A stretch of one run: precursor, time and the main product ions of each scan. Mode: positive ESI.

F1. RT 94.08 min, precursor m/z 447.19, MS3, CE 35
{"mzs": [134.97,223.38,292.30,293.45], "intensities": [46,38,407,1000]}

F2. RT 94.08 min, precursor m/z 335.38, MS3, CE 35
{"mzs": [109.23,120.95,122.88,135.08,149.06,151.04,157.14,161.16,163.38,169.33,170.93,173.08,175.28,179.09,193.33,195.32,215.27,221.45,235.26,241.14,259.35,276.73,277.39,317.24], "intensities": [43,28,29,35,68,52,36,79,25,43,45,87,36,74,34,23,41,126,32,226,152,120,1000,164]}

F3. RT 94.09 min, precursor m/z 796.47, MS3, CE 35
{"mzs": [376.45,394.20,698.55,712.32,778.44], "intensities": [153,590,204,1000,556]}

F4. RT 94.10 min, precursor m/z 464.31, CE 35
{"mzs": [292.32,310.41,446.32], "intensities": [45,279,1000]}

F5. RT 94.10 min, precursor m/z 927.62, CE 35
{"mzs": [312.30,362.21,403.21,448.64,461.45,464.05,465.38,545.55,607.52,633.14,681.49,723.71,765.51,827.53,911.60], "intensities": [339,254,455,485,141,379,331,353,1000,191,255,423,538,298,599]}

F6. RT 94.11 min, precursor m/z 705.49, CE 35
{"mzs": [231.12,291.46,319.44,335.60,337.36,347.94,350.34,353.34,375.29,393.19,409.30,477.44,555.50,563.42,567.07,575.87,578.52,582.49,592.29,613.35,614.14,653.70,656.24,658.99,660.88,686.68,687.56,688.62], "intensities": [83,89,98,59,146,54,36,1000,235,107,939,65,69,87,54,36,25,57,175,549,70,74,48,44,78,148,91,179]}

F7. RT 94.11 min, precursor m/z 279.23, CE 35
{"mzs": [108.99,130.96,137.06,144.87,146.99,149.28,151.12,153.12,161.03,163.04,165.10,166.97,173.05,175.03,179.18,181.00,183.21,187.12,191.10,195.19,204.90,209.13,221.21,223.28,233.37,243.23,261.29], "intensities": [35,25,120,36,51,31,51,41,47,146,104,36,29,23,103,44,20,37,42,55,211,117,145,86,53,265,1000]}

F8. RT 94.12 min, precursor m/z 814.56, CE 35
{"mzs": [269.48,290.00,495.41,632.94,657.73,674.33,754.32,762.00,770.86,773.92,778.29,796.55,797.65], "intensities": [78,27,73,59,67,33,94,46,130,25,88,523,1000]}

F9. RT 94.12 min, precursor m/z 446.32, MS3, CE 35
{"mzs": [292.36], "intensities": [1000]}

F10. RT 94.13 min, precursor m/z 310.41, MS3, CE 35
{"mzs": [95.03,106.81,109.06,110.10,110.96,123.02,125.14,128.16,151.12,182.00,186.11,200.15,228.13,263.93,266.71,292.36,293.03], "intensities": [410,133,166,165,55,133,141,324,131,115,121,55,50,57,195,1000,33]}

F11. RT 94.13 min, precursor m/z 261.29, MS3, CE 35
{"mzs": [90.93,95.03,107.01,119.16,125.28,135.02,147.03,148.88,160.99,163.33,164.81,173.23,175.12,176.80,187.08,191.09,193.09,204.88,215.27,219.59,232.97,243.22,246.59], "intensities": [50,78,186,42,42,167,169,27,149,33,193,296,92,395,259,280,164,121,205,108,73,1000,125]}

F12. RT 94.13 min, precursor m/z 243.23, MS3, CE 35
{"mzs": [107.36,119.19,121.16,134.78,145.04,149.03,161.12,170.57,173.13,187.10], "intensities": [172,193,98,65,87,1000,481,117,789,178]}

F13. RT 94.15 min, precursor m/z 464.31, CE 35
{"mzs": [292.36,310.35,446.34], "intensities": [44,323,1000]}

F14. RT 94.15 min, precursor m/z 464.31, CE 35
{"mzs": [293.32,310.42,311.40,391.42,446.48,447.45], "intensities": [33,134,322,27,330,1000]}

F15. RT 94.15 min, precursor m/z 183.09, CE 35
{"mzs": [128.96,146.81,164.91], "intensities": [92,527,1000]}

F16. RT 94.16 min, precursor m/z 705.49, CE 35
{"mzs": [206.12,259.76,319.65,353.29,375.36,409.32,410.35,438.48,468.18,501.61,589.97,604.30,605.50,606.77,613.37,645.42], "intensities": [70,98,192,1000,254,268,34,24,223,55,23,73,123,28,84,41]}

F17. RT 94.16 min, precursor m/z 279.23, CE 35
{"mzs": [94.98,123.09,136.94,145.06,147.02,149.01,151.06,154.92,161.07,163.01,165.13,172.95,179.25,181.14,191.14,195.11,197.13,201.26,204.77,209.09,215.18,219.21,221.13,223.19,233.22,237.29,243.24,261.29], "intensities": [28,51,60,41,35,43,53,49,44,109,99,99,45,122,34,105,37,29,58,82,28,39,85,66,50,35,306,1000]}

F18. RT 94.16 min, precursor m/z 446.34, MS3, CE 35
{"mzs": [292.33], "intensities": [1000]}

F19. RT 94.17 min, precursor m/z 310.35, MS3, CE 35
{"mzs": [95.00,96.93,111.91,113.86,123.11,124.92,128.16,166.08,228.36,264.40,266.62,292.47], "intensities": [418,343,162,120,260,251,622,110,82,223,230,1000]}

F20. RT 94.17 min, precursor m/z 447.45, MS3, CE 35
{"mzs": [292.35,293.35], "intensities": [103,1000]}

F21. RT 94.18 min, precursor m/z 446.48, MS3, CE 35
{"mzs": [292.35,293.33], "intensities": [1000,287]}

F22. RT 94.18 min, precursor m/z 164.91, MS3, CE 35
{"mzs": [69.06,111.03,129.09,146.89], "intensities": [22,31,181,1000]}

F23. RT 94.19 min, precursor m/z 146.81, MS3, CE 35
{"mzs": [68.87,129.02], "intensities": [1000,128]}

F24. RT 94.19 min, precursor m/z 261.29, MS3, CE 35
{"mzs": [115.13,125.20,135.08,145.35,147.20,161.29,163.10,171.37,173.07,175.14,177.16,178.79,187.40,191.10,205.26,233.23,243.34], "intensities": [93,73,116,175,28,155,140,83,129,145,142,186,215,30,43,392,1000]}

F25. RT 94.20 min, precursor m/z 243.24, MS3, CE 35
{"mzs": [90.96,156.81,159.14,172.92,175.02,187.19,200.09,201.19,224.83], "intensities": [201,417,237,1000,307,913,329,893,541]}

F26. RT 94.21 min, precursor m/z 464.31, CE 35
{"mzs": [293.34,310.39,311.38,446.39,447.35], "intensities": [45,230,294,633,1000]}

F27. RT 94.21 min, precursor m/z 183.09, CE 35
{"mzs": [128.88,146.95,164.96], "intensities": [106,547,1000]}

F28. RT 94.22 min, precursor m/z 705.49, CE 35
{"mzs": [251.05,335.19,338.28,353.33,375.26,391.27,393.74,409.37,410.47,529.66,556.21,558.63,559.54,578.56,604.55,605.49,606.73,612.15,613.15,628.35,660.26,661.69,686.86,687.63,688.81], "intensities": [20,78,76,1000,48,68,34,789,45,49,49,103,41,30,24,221,103,55,34,49,51,68,78,137,29]}

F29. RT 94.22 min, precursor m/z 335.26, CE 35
{"mzs": [107.08,118.81,121.13,135.07,151.16,162.81,175.14,177.18,179.12,195.18,197.06,203.26,217.19,221.04,231.37,241.41,259.30,261.19,277.32,299.36,317.47,320.51], "intensities": [36,27,35,26,37,78,20,30,111,66,26,62,50,25,33,79,104,36,1000,27,101,27]}

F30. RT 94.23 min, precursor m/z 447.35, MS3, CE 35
{"mzs": [292.44,293.45], "intensities": [200,1000]}

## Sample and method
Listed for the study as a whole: food metagenome, blank sample
Mass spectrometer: LTQ-FT (Thermo Fisher Scientific)
This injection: food: Pork hum; organism: food metagenome
Dataset: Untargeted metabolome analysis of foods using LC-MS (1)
